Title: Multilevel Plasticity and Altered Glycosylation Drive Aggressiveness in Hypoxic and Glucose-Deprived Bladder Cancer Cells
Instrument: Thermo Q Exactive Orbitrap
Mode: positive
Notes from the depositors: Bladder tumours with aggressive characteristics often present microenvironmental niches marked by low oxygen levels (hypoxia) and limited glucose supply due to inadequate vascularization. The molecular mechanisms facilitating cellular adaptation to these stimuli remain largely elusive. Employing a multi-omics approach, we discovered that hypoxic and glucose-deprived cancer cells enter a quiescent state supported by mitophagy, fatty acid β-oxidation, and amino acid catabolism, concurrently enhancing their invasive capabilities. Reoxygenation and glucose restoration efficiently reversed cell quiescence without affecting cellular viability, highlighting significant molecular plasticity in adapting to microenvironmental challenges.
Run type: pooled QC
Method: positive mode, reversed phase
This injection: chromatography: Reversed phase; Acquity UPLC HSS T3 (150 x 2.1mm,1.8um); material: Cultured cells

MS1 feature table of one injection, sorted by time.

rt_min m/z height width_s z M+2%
14.91 497.4899 5.1e4 17 - -
14.91 136.9818 4.5e4 25 - -
14.91 148.0249 3.7e4 8 - -
14.93 512.5190 6.3e4 44 - -
14.93 579.5135 6.0e4 28 - -
14.93 575.5734 4.9e4 33 - -
14.93 531.4578 4.1e4 23 - -
14.95 610.5580 2.1e5 303 - -
14.95 136.0067 1.5e5 27 - -
14.95 174.0916 6.7e4 9 - -
14.95 137.0673 4.3e4 8 - -
14.95 242.2840 4.0e4 9 - -
14.97 646.5573 7.8e4 271 - -
14.97 125.0599 4.8e4 38 - -
14.97 171.0990 4.6e4 15 - -
14.97 177.0545 4.4e4 12 - -
14.97 530.4719 4.2e4 11 - -
15.00 136.0040 2.5e5 13 - -
15.00 150.0432 5.6e4 8 - -
15.00 130.1641 5.1e4 8 - -
15.02 602.5405 2.4e5 305 - -
15.02 554.5410 1.8e5 305 - -
15.02 468.4564 5.9e4 39 - -
15.02 514.4414 5.4e4 24 - -
15.02 137.0960 5.0e4 8 - -
15.02 223.0963 4.9e4 34 - -
15.04 136.0378 3.5e5 15 - -
15.04 524.5188 6.4e4 47 - -
15.04 574.5609 5.3e4 20 - -
15.04 174.1199 4.9e4 98 - -
15.04 196.0249 4.4e4 7 - -
15.06 172.1154 5.6e4 38 - -
15.06 538.1622 5.6e4 39 - -
15.06 178.1589 5.6e4 51 - -
15.06 482.4049 5.5e4 48 - -
15.06 175.0814 4.2e4 20 - -
15.08 863.6252 5.9e4 7 - -
15.08 171.1380 5.2e4 99 - -
15.08 166.0486 4.9e4 64 - -
15.08 910.2334 4.8e4 33 - -
15.11 603.5530 1.0e5 302 - -
15.11 591.5528 1.0e5 298 - -
15.11 536.5179 6.4e4 27 - -
15.11 170.1539 5.3e4 36 - -
15.11 617.5301 5.1e4 17 - -
15.11 546.5032 4.3e4 12 - -
15.11 648.5726 4.2e4 19 - -
15.13 107.0859 6.7e4 170 - -
15.13 116.0708 5.9e4 27 - -
15.15 136.0015 1.0e5 24 - -
15.15 549.4282 6.4e4 42 - -
15.15 121.9662 5.2e4 41 - -
15.15 150.0433 5.2e4 9 - -
15.15 138.0909 4.5e4 28 - -
15.15 137.1325 4.3e4 19 - -
15.17 590.5851 5.9e4 76 - -
15.17 189.1101 5.0e4 20 - -
15.17 149.0743 4.9e4 17 - -
15.17 126.0662 4.2e4 21 - -
15.20 136.0340 8.5e4 12 - -
15.20 155.1065 4.3e4 12 - -
15.20 413.2656 4.0e4 9 - -
15.22 633.5044 6.2e4 23 - -
15.22 128.0818 4.4e4 8 - -
15.22 509.4910 4.4e4 24 - -
15.22 607.5472 4.2e4 20 - -
15.24 143.1064 5.3e4 52 - -
15.24 123.0808 4.8e4 21 - -
15.24 211.1691 3.9e4 9 - -
15.29 717.5598 6.5e4 47 - -
15.31 213.0230 5.6e4 64 - -
15.33 528.4982 1.6e5 209 - -
15.33 150.0429 5.6e4 13 - -
15.33 291.2528 4.4e4 21 - -
15.35 862.6215 1.8e5 9 1 -
15.35 1024.6731 9.0e4 16 - -
15.35 174.0918 7.4e4 27 - -
15.35 151.1118 5.6e4 29 - -
15.35 103.0951 5.4e4 16 - -
15.35 85.0847 5.4e4 67 - -
15.35 575.5738 5.4e4 12 - -
15.35 633.5437 4.9e4 16 - -
15.35 560.5470 4.8e4 13 - -
15.35 530.4717 4.2e4 13 - -
15.35 468.4564 4.1e4 9 - -
15.35 91.0548 3.9e4 12 - -
15.35 206.1175 3.6e4 11 - -
15.38 121.1013 5.8e4 87 - -
15.40 647.5190 4.8e4 25 - -
15.40 90.0919 4.7e4 34 - -
15.40 308.2791 4.4e4 8 - -
15.40 189.1100 4.2e4 11 - -
15.40 129.1104 3.9e4 17 - -
15.42 619.5482 4.7e4 15 - -
15.42 497.4895 4.5e4 12 - -
15.44 116.0709 5.1e4 5 - -
15.44 137.1325 3.9e4 8 - -
15.46 136.0379 2.3e5 9 - -
15.49 118.0865 1.3e5 255 - -
15.51 165.1135 2.7e5 7 - -
15.51 161.1073 2.3e5 5 - -
15.53 128.0820 3.9e5 9 - -
15.53 171.0056 3.9e5 9 - -
15.53 185.0234 3.7e5 6 - -
15.53 433.8551 3.2e5 5 - -
15.53 132.0808 2.7e5 8 - -
15.53 88.1127 2.5e5 10 - -
15.53 125.0824 2.2e5 8 - -
15.53 154.0587 2.0e5 9 - -
15.53 300.2014 1.7e5 6 - -
15.53 502.8395 1.3e5 5 - -
15.53 344.2276 1.3e5 8 - -
15.53 128.1435 1.2e5 5 - -
15.53 399.7694 1.2e5 5 - -
15.53 168.0101 1.1e5 8 - -
15.53 189.0522 1.1e5 5 - -
15.55 137.9984 3.6e5 9 - -
15.55 434.8519 3.3e5 6 - -
15.55 400.8400 3.0e5 6 - -
15.55 96.9724 2.8e5 10 - -
15.55 102.5330 2.4e5 10 - -
15.55 186.9810 2.1e5 9 - -
15.55 428.8349 2.0e5 5 - -
15.55 373.8791 1.9e5 6 - -
15.55 468.8285 1.9e5 5 - -
15.55 401.8739 1.9e5 8 - -
15.55 162.0087 1.8e5 5 - -
15.55 140.9957 1.7e5 10 - -
15.55 116.0021 1.6e5 27 - -
15.55 416.8495 1.6e5 6 - -
15.55 332.8526 1.6e5 6 - -
15.55 326.9207 1.3e5 20 - -
15.55 214.0149 1.3e5 10 - -
15.55 168.9804 1.2e5 6 - -
15.55 195.0199 1.1e5 5 - -
15.55 173.9293 9.4e4 8 - -
15.55 283.1749 8.8e4 10 - -
15.55 90.5494 7.8e4 6 - -
15.57 141.9833 3.6e5 15 - -
15.57 104.0307 3.6e5 11 - -
15.57 94.5460 3.2e5 21 - -
15.57 110.0234 3.1e5 14 - -
15.57 99.5128 2.6e5 10 - -
15.57 99.0138 2.4e5 6 - -
15.57 158.9861 2.1e5 12 - -
15.57 326.8841 1.9e5 5 - -
15.57 338.8695 1.7e5 5 - -
15.57 199.1303 1.6e5 12 - -
15.57 116.0152 1.5e5 5 - -
15.57 311.9086 1.5e5 6 - -
15.57 164.9814 1.2e5 7 - -
15.57 209.9460 1.2e5 9 - -
15.57 285.8577 1.2e5 5 - -
15.57 236.9069 1.1e5 6 - -
15.57 171.0990 8.6e4 10 - -
15.57 143.9590 8.6e4 6 - -
15.59 121.9582 3.9e5 7 - -
15.59 157.0835 3.5e5 9 - -
15.59 185.1147 2.8e5 9 - -
15.59 129.0523 2.7e5 8 - -
15.59 192.9764 2.3e5 11 - -
15.59 162.9844 2.1e5 7 - -
15.59 115.0158 2.0e5 6 - -
15.59 215.1254 1.8e5 15 - -
15.59 241.0682 1.8e5 18 - -
15.59 93.5044 1.8e5 7 - -
15.59 102.5096 1.8e5 5 - -
15.59 132.5366 1.7e5 26 - -
15.59 327.8808 1.6e5 7 - -
15.59 121.0399 1.6e5 10 - -
15.59 103.0323 1.2e5 11 - -
15.59 139.0501 1.0e5 6 - -
15.59 74.0330 1.0e5 26 - -
15.59 100.0148 1.0e5 14 - -
15.59 100.5104 9.6e4 6 - -
15.59 165.0509 7.1e4 6 - -
15.61 95.0444 4.0e5 22 - -
15.61 196.0169 3.4e5 20 - -
15.61 114.0174 3.0e5 7 - -
15.61 243.9215 2.7e5 9 - -
15.61 103.9560 2.6e5 12 - -
15.61 171.9849 2.3e5 6 - -
15.61 149.9528 2.2e5 17 - -
15.61 123.9550 2.0e5 6 - -
15.61 92.5229 1.9e5 19 - -
15.61 269.9209 1.9e5 11 - -
15.61 286.8545 1.9e5 7 - -
15.61 83.5177 1.8e5 39 - -
15.61 130.4920 1.7e5 16 - -
15.61 417.8464 1.6e5 10 - -
15.61 173.9980 1.6e5 17 - -
15.61 299.9230 1.6e5 17 - -
15.61 125.9538 1.5e5 6 - -
15.61 166.9545 1.4e5 14 - -
15.61 120.5278 1.3e5 16 - -
15.61 413.2659 1.3e5 16 - -
15.61 197.0371 1.3e5 15 - -
15.61 258.8968 1.2e5 21 - -
15.61 140.4882 1.1e5 5 - -
15.61 125.9486 1.1e5 25 - -
